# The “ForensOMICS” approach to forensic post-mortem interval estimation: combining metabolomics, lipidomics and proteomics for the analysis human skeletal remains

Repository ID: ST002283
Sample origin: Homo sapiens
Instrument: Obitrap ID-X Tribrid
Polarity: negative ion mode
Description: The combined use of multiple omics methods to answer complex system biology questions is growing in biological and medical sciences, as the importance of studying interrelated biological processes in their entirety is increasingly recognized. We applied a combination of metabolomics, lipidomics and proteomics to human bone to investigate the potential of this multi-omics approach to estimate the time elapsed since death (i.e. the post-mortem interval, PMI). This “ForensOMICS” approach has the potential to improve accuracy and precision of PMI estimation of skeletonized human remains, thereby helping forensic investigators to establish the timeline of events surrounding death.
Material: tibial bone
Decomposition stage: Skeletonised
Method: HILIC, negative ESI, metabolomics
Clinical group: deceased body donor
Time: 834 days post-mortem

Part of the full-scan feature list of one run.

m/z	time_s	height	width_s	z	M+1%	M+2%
420.281	107	7.9e4	10	-	-	-
535.364	107	5.0e4	9	-	-	-
426.270	107	5.0e4	8	-	-	-
528.301	107	4.9e4	8	-	-	-
416.250	107	4.7e4	5	-	-	-
398.275	107	4.1e4	9	-	-	-
462.328	107	3.9e4	5	-	-	-
578.259	107	3.2e4	6	-	-	-
656.396	107	3.1e4	3	-	-	-
502.287	107	3.0e4	4	-	-	-
372.175	107	2.8e4	5	-	-	-
415.254	108	1.0e5	8	-	-	-
493.317	108	5.5e4	9	-	-	-
558.999	108	5.4e4	7	-	-	-
498.292	108	5.1e4	10	-	-	-
622.354	108	4.7e4	5	-	-	-
374.191	108	4.2e4	6	-	-	-
493.277	108	4.1e4	10	-	-	-
466.265	108	3.9e4	6	-	-	-
354.029	108	3.9e4	6	-	-	-
445.243	108	3.7e4	6	-	-	-
468.281	108	3.7e4	5	-	-	-
562.264	108	3.5e4	11	-	-	-
359.228	108	3.4e4	5	-	-	-
395.228	108	8.6e4	7	-	-	-
401.239	108	7.0e4	8	-	-	-
427.254	108	7.0e4	6	-	-	-
390.890	108	6.9e4	9	-	-	-
472.312	108	6.5e4	6	-	-	-
377.002	108	6.2e4	6	-	-	-
430.265	108	5.9e4	8	-	-	-
564.243	108	5.7e4	8	-	-	-
457.264	108	5.4e4	6	-	-	-
354.202	108	5.3e4	8	-	-	-
552.309	108	5.3e4	6	-	-	-
596.336	108	5.2e4	8	-	-	-
486.292	108	4.6e4	5	-	-	-
425.238	108	4.6e4	7	-	-	-
358.197	108	4.4e4	6	-	-	-
623.343	108	4.1e4	2	-	-	-
434.251	108	3.9e4	7	-	-	-
526.287	108	3.9e4	5	-	-	-
396.260	108	3.4e4	6	-	-	-
465.246	108	3.3e4	5	-	-	-
356.181	108	3.2e4	6	-	-	-
383.228	109	1.0e5	8	-	-	-
651.103	109	9.6e4	6	-	-	-
501.113	109	8.3e4	6	-	-	-
500.307	109	7.2e4	8	-	-	-
547.273	109	7.1e4	7	-	-	-
669.381	109	6.6e4	6	-	-	-
409.207	109	6.2e4	8	-	-	-
642.377	109	5.0e4	4	-	-	-
375.144	109	4.9e4	7	-	-	-
562.227	109	4.6e4	6	-	-	-
475.195	109	4.5e4	7	-	-	-
362.939	109	4.2e4	9	-	-	-
381.225	109	4.1e4	6	-	-	-
429.270	109	4.0e4	5	-	-	-
383.240	109	3.9e4	6	-	-	-
539.318	109	3.8e4	6	-	-	-
491.191	109	3.2e4	6	-	-	-
401.121	109	3.2e4	6	-	-	-
582.354	109	3.2e4	4	-	-	-
451.306	109	3.2e4	4	-	-	-
370.159	109	2.7e4	4	-	-	-
757.527	109	2.6e4	5	-	-	-
433.126	109	1.3e5	6	1	24	-
559.022	109	1.3e5	6	-	-	-
553.264	109	1.2e5	8	-	-	-
369.249	109	9.4e4	6	-	-	-
719.090	109	9.1e4	6	-	-	-
374.044	109	7.4e4	8	-	-	-
413.238	109	7.1e4	11	-	-	-
643.441	109	6.5e4	8	-	-	-
569.101	109	6.2e4	8	-	-	-
387.259	109	6.1e4	8	-	-	-
637.087	109	5.4e4	2	-	-	-
482.297	109	5.4e4	7	-	-	-
855.064	109	4.5e4	6	-	-	-
923.052	109	4.2e4	3	-	-	-
360.190	109	3.0e4	6	-	-	-
441.265	109	2.6e4	13	-	-	-
583.116	110	1.3e5	6	1	31	-
440.996	110	1.3e5	8	-	-	-
724.870	110	1.1e5	6	-	-	-
443.249	110	7.1e4	8	-	-	-
385.244	110	5.7e4	8	-	-	-
371.228	110	5.2e4	8	-	-	-
470.296	110	5.1e4	6	-	-	-
458.877	110	4.9e4	5	-	-	-
480.281	110	4.8e4	9	-	-	-
395.128	110	3.9e4	5	-	-	-
398.227	110	3.7e4	8	-	-	-
560.286	110	3.4e4	8	-	-	-
434.990	110	2.7e4	8	-	-	-
441.124	110	2.5e4	4	-	-	-
446.904	111	1.2e5	14	-	-	-
672.856	111	1.0e5	6	-	-	-
565.333	111	9.1e4	6	-	-	-
423.007	111	8.4e4	9	-	-	-
606.291	111	8.3e4	8	-	-	-
425.275	111	7.0e4	6	-	-	-
358.991	111	5.6e4	8	-	-	-
443.285	111	5.3e4	8	-	-	-
442.892	111	5.2e4	9	-	-	-
531.103	111	5.0e4	4	-	-	-
373.244	111	4.5e4	6	-	-	-
860.842	111	4.5e4	4	-	-	-
610.351	111	4.1e4	6	-	-	-
365.217	111	4.0e4	6	-	-	-
484.869	111	3.9e4	5	-	-	-
423.164	111	3.8e4	5	-	-	-
363.214	111	3.6e4	6	-	-	-
397.280	111	3.3e4	5	-	-	-
407.201	111	3.3e4	7	-	-	-
401.924	111	3.0e4	7	-	-	-
619.402	111	2.6e4	7	-	-	-
498.914	111	2.5e4	6	-	-	-
604.869	111	1.2e5	8	-	-	-
514.891	111	1.2e5	11	-	-	-
740.844	111	6.7e4	7	-	-	-
510.879	111	4.9e4	11	-	-	-
808.831	111	4.7e4	5	-	-	-
718.853	111	4.4e4	10	-	-	-
646.855	111	3.9e4	8	-	-	-
552.856	111	3.8e4	4	-	-	-
385.937	111	3.2e4	8	-	-	-
423.259	111	2.7e4	4	-	-	-
487.001	112	1.1e5	7	-	-	-
582.878	112	8.8e4	11	-	-	-
787.077	112	5.9e4	6	-	-	-
792.857	112	5.3e4	8	-	-	-
666.840	112	4.8e4	5	-	-	-
662.835	112	3.9e4	6	-	-	-
589.899	112	3.0e4	5	-	-	-
457.243	112	2.7e4	5	-	-	-
624.406	112	2.6e4	7	-	-	-
650.865	112	6.3e4	9	-	-	-
578.866	112	4.7e4	6	-	-	-
374.905	112	4.5e4	11	-	-	-
620.843	112	3.8e4	5	-	-	-
375.040	112	3.7e4	11	-	-	-
594.852	112	3.4e4	4	-	-	-
510.285	112	3.1e4	8	-	-	-
670.412	113	7.7e4	7	1	46	-
541.315	113	4.3e4	9	-	-	-
684.424	113	3.7e4	9	-	-	-
409.144	113	3.5e4	9	-	-	-
598.135	113	3.3e4	6	-	-	-
596.373	113	3.3e4	8	-	-	-
714.842	113	3.1e4	5	-	-	-
406.269	113	3.0e4	12	-	-	-
885.054	113	2.7e4	4	-	-	-
545.118	114	4.4e4	4	-	-	-
713.468	114	4.2e4	8	1	68	-
699.448	114	3.3e4	9	-	-	-
361.164	114	3.2e4	9	-	-	-
397.224	114	1.2e5	8	-	-	-
441.250	114	1.0e5	6	-	-	-
733.106	114	7.0e4	6	1	37	-
771.542	114	6.7e4	5	1	43	-
653.411	114	6.2e4	5	-	-	-
485.276	114	5.9e4	9	-	-	-
415.290	114	4.5e4	8	-	-	-
681.093	114	3.9e4	7	-	-	-
556.992	114	3.4e4	10	-	-	-
477.131	114	3.3e4	7	-	-	-
527.268	114	3.0e4	5	-	-	-
523.060	114	2.5e4	12	-	-	-
665.119	115	1.1e5	8	-	-	-
623.472	115	4.6e4	6	1	34	-
749.079	115	3.6e4	4	-	-	-
613.105	115	3.3e4	6	-	-	-
660.385	115	3.3e4	4	-	-	-
660.338	115	3.2e4	8	-	-	-
410.160	115	2.9e4	5	-	-	-
523.128	115	2.5e4	5	-	-	-
533.296	115	1.1e5	6	-	-	-
530.275	115	7.3e4	5	1	53	-
801.093	115	6.0e4	7	-	-	-
510.233	115	6.0e4	5	1	29	-
359.185	115	4.6e4	11	-	-	-
515.235	115	3.7e4	5	-	-	-
619.134	115	3.5e4	5	-	-	-
431.219	115	3.4e4	4	-	-	-
673.355	115	3.0e4	3	-	-	-
367.214	115	3.0e4	9	-	-	-
817.067	115	3.0e4	4	-	-	-
576.280	116	1.1e5	6	-	-	-
511.078	116	8.5e4	5	1	34	26
487.290	116	6.7e4	13	1	44	-
621.131	116	6.3e4	6	-	-	-
433.010	116	6.3e4	14	-	-	-
624.319	116	5.5e4	6	1	59	-
651.373	116	4.6e4	5	-	-	-
980.976	116	3.9e4	6	-	-	-
698.442	116	3.9e4	8	-	-	-
688.415	116	3.8e4	5	1	62	-
383.142	116	3.8e4	4	-	-	-
517.232	116	3.3e4	3	-	-	-
870.485	116	3.0e4	6	-	-	-
791.263	116	2.9e4	2	-	-	-
579.066	116	2.7e4	7	-	-	-
435.080	116	2.7e4	4	-	-	-
445.131	116	2.5e4	5	-	-	-
729.496	116	3.9e4	6	-	-	-
389.075	116	3.2e4	6	-	-	-
659.102	116	3.0e4	6	-	-	-
455.140	116	3.0e4	5	-	-	-
517.297	116	2.8e4	3	-	-	-
431.278	116	2.5e4	13	-	-	-
610.825	116	2.4e4	3	-	-	-
534.299	117	3.2e4	8	-	-	-
727.483	117	2.5e4	3	-	-	-
611.147	118	4.6e4	4	-	-	-
577.283	118	4.2e4	5	-	-	-
423.179	118	3.7e4	5	-	-	-
679.135	118	3.3e4	3	-	-	-
412.121	118	3.1e4	8	-	-	-
411.240	118	2.5e4	5	-	-	-
387.285	118	1.2e5	6	1	26	-
475.173	118	1.2e5	6	1	25	-
553.329	118	7.4e4	6	1	58	-
543.160	118	7.3e4	6	1	26	-
681.441	118	6.9e4	5	1	37	-
456.342	118	5.1e4	6	-	-	-
357.012	118	4.6e4	7	-	-	-
375.023	118	4.4e4	14	1	33	-
743.511	118	3.5e4	6	-	-	-
451.020	118	3.2e4	4	-	-	-
775.168	119	3.8e4	5	-	-	-
843.155	119	3.0e4	3	-	-	-
365.216	119	1.1e5	6	1	25	-
368.185	119	9.0e4	6	-	-	-
496.305	119	7.3e4	7	1	33	-
625.448	119	5.1e4	5	1	34	-
538.276	119	4.8e4	7	-	-	-
741.500	119	3.8e4	6	1	52	-
508.029	119	3.3e4	10	-	-	-
433.216	119	3.1e4	10	-	-	-
640.197	119	2.8e4	5	-	-	-
377.299	119	2.8e4	6	-	-	-
421.028	120	8.2e4	6	1	22	21
585.341	120	5.0e4	5	-	-	-
519.194	120	4.8e4	12	-	-	-
524.249	120	4.5e4	6	-	-	-
572.210	120	4.1e4	13	-	-	-
769.151	120	3.5e4	4	-	-	-
539.091	120	3.4e4	7	-	-	-
638.334	120	3.3e4	6	-	-	-
645.151	120	3.0e4	5	-	-	-
498.321	120	3.0e4	7	-	-	-
653.329	120	2.8e4	6	-	-	-
479.106	120	2.8e4	16	-	-	-
459.147	120	2.7e4	6	-	-	-
637.483	121	1.1e5	11	1	35	-
489.259	121	7.5e4	7	-	-	-
591.461	121	6.4e4	10	1	33	-
373.201	121	5.4e4	7	-	-	-
440.355	121	5.3e4	6	-	-	-
695.457	121	5.1e4	8	-	-	-
602.087	121	4.6e4	5	-	-	-
729.433	121	4.0e4	6	-	-	-
653.084	121	3.0e4	7	-	-	-
751.573	121	2.8e4	7	-	-	-
617.199	121	2.7e4	5	-	-	-
629.165	121	2.5e4	5	-	-	-
575.068	121	2.5e4	7	-	-	-
497.026	121	1.1e5	7	1	32	27
627.461	121	4.3e4	6	1	28	-
785.558	121	3.9e4	6	1	77	-
743.602	121	3.6e4	15	-	-	-
894.458	121	3.6e4	11	-	-	-
797.421	121	3.4e4	3	1	44	-
791.530	121	3.0e4	6	-	-	-
726.384	121	2.8e4	10	-	-	-
699.073	121	2.7e4	4	-	-	-
491.264	122	1.2e5	5	1	28	-
537.270	122	1.2e5	6	-	-	-
661.446	122	1.1e5	5	1	38	-
894.515	122	7.0e4	7	1	61	-
445.083	122	5.7e4	7	1	44	-
595.492	122	5.3e4	8	1	37	-
485.067	122	4.9e4	4	-	-	-
463.093	122	4.3e4	7	1	49	-
525.377	122	3.3e4	5	-	-	-
417.208	122	2.5e4	3	-	-	-
429.299	122	7.0e4	15	1	34	-
620.497	122	6.7e4	8	-	-	-
509.099	122	6.1e4	5	-	-	-
465.054	122	5.8e4	7	1	41	-
619.403	122	5.4e4	5	1	50	-
523.080	122	5.0e4	6	1	41	-
582.048	122	4.2e4	8	-	-	-
655.066	122	3.5e4	14	-	-	-
510.099	122	3.4e4	4	-	-	-
354.217	122	2.6e4	11	-	-	-
984.697	122	2.4e4	9	-	-	-
425.256	123	1.3e5	5	1	24	-
365.144	123	7.5e4	5	1	26	-
893.454	123	6.4e4	11	-	-	-
581.047	123	5.8e4	9	-	-	-
467.278	123	5.6e4	6	-	-	-
469.351	123	5.6e4	8	-	-	-
632.000	123	4.9e4	7	-	-	-
407.125	123	4.6e4	10	-	-	-
603.500	123	4.4e4	10	1	45	-
603.008	123	4.3e4	5	-	-	-
755.514	123	4.1e4	4	-	-	-
388.250	123	3.7e4	5	-	-	-
583.213	123	3.1e4	23	-	-	-
696.460	123	3.0e4	5	-	-	-
569.477	123	2.5e4	5	-	-	-
643.531	123	2.5e4	5	-	-	-
704.573	123	1.3e5	12	-	-	-
419.242	123	3.4e4	6	-	-	-
541.268	123	3.2e4	6	-	-	-
510.179	123	3.1e4	13	-	-	-
596.999	124	1.3e5	6	-	-	-
869.269	124	1.0e5	6	1	33	-
353.214	124	9.0e4	12	-	-	-
469.282	124	9.0e4	5	-	-	-
805.554	124	8.3e4	5	1	59	24
451.206	124	8.2e4	12	-	-	-
657.528	124	6.7e4	10	1	52	-
526.355	124	5.6e4	13	-	-	-
674.581	124	4.4e4	13	-	-	-
728.986	124	4.2e4	5	-	-	-
658.331	124	4.2e4	5	-	-	-
524.998	124	3.6e4	4	-	-	-
641.475	124	3.6e4	6	-	-	-
385.310	124	3.3e4	9	-	-	-
387.217	124	3.3e4	12	-	-	-
495.187	124	2.7e4	4	-	-	-
818.494	124	2.5e4	4	-	-	-
583.046	124	2.4e4	6	-	-	-
383.219	125	1.2e5	11	1	20	-
452.222	125	7.2e4	10	-	-	-
795.531	125	6.4e4	5	-	-	-
675.492	125	3.2e4	5	-	-	-
406.256	125	3.2e4	9	-	-	-
919.640	125	3.2e4	5	1	72	-
491.228	125	3.1e4	10	-	-	-
1147.713	125	2.9e4	9	1	96	-
667.498	125	2.7e4	10	-	-	-
499.147	125	2.5e4	11	-	-	-
542.296	125	2.5e4	6	-	-	-
445.294	125	8.2e4	6	-	-	-
504.223	125	7.7e4	13	-	-	-
819.449	125	6.8e4	10	1	47	-
417.299	125	5.7e4	5	-	-	-
651.503	125	5.0e4	9	-	-	-
493.308	125	3.8e4	7	-	-	-
1063.700	125	3.8e4	4	-	-	-
828.521	125	3.6e4	5	-	-	-
604.980	125	3.5e4	5	-	-	-
608.289	125	3.4e4	6	-	-	-
748.452	125	3.1e4	8	-	-	-
609.471	125	2.9e4	27	-	-	-
629.516	126	1.3e5	10	1	31	-
571.492	126	1.1e5	6	1	48	-
763.436	126	1.0e5	9	1	44	30
1066.993	126	9.9e4	6	-	-	-
679.464	126	9.2e4	6	1	43	44
642.004	126	9.1e4	5	-	-	-
673.578	126	9.1e4	10	-	-	-
540.331	126	8.5e4	5	1	49	-
751.462	126	8.1e4	9	1	48	-
1079.726	126	7.4e4	6	1	63	32
757.545	126	7.3e4	4	-	-	-
709.472	126	6.7e4	8	1	63	-
912.657	126	6.6e4	11	-	-	-
705.573	126	6.4e4	10	1	34	-
481.224	126	6.4e4	9	-	-	-
441.188	126	6.0e4	11	1	37	-
507.029	126	5.9e4	20	-	-	-
769.530	126	5.1e4	6	-	-	-
579.008	126	4.9e4	4	-	-	-
593.475	126	4.9e4	9	1	40	-
493.191	126	4.9e4	12	-	-	-
553.125	126	4.8e4	5	1	35	-
509.331	126	4.5e4	11	1	51	-
937.735	126	4.4e4	6	1	50	-
463.289	126	4.3e4	10	-	-	-
706.480	126	4.3e4	5	-	-	-
1005.721	126	4.2e4	5	1	50	-
493.257	126	3.8e4	6	-	-	-
397.167	126	3.7e4	9	-	-	-
699.446	126	3.6e4	4	-	-	-
1073.709	126	3.6e4	6	-	-	-
659.528	126	3.4e4	10	-	-	-
607.455	126	3.4e4	10	-	-	-
735.486	126	3.2e4	9	-	-	-
423.265	126	3.2e4	5	-	-	-
391.130	126	3.1e4	10	-	-	-
413.238	126	3.0e4	11	-	-	-
443.278	126	3.0e4	8	-	-	-
625.519	126	2.9e4	6	-	-	-
687.477	126	2.9e4	10	-	-	-
